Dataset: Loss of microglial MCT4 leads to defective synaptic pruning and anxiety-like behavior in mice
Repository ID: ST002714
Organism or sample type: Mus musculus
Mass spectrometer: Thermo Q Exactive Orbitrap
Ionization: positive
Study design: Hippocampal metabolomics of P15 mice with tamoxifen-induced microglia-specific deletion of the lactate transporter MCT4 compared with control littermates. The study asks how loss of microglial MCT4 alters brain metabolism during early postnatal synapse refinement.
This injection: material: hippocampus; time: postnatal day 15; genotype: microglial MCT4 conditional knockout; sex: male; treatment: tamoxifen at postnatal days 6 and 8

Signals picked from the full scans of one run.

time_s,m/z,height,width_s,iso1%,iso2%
253,255.232,4.3e4,2,-,-
253,82.519,4.1e4,3,-,-
253,115.964,3.8e5,4,-,-
253,111.537,9.2e4,9,-,-
253,172.997,8.8e4,9,-,-
253,187.960,8.0e4,14,-,-
253,100.051,4.6e4,4,-,-
253,258.983,4.0e4,3,-,-
253,112.520,1.4e5,7,-,-
254,210.933,9.1e4,19,-,-
254,174.977,5.6e4,18,-,-
254,127.023,4.5e4,2,-,-
254,221.994,4.0e4,2,-,-
254,108.518,3.6e4,2,-,-
254,139.999,5.5e4,5,-,-
254,144.024,4.9e4,21,-,-
254,70.065,4.5e4,9,-,-
254,100.039,4.4e4,6,-,-
254,187.004,4.1e4,3,-,-
254,145.930,3.9e4,2,-,-
254,132.066,3.8e4,3,-,-
254,155.003,3.3e4,4,-,-
255,176.499,4.1e4,4,-,-
255,224.996,3.6e4,3,-,-
255,184.990,3.6e4,3,-,-
255,182.977,1.0e5,17,-,-
255,326.874,6.2e4,20,-,-
255,169.009,3.5e4,2,-,-
255,155.070,3.4e4,3,-,-
256,149.953,3.8e4,6,-,-
256,133.975,7.3e4,6,-,-
256,235.960,5.7e4,11,-,-
256,153.033,4.0e4,5,-,-
256,127.980,3.9e4,3,-,-
257,125.530,3.7e4,5,-,-
257,115.968,3.5e4,11,-,-
257,137.096,3.9e4,9,-,-
258,128.971,4.5e4,41,-,-
258,391.284,3.0e4,4,-,-
258,113.968,7.7e4,15,-,-
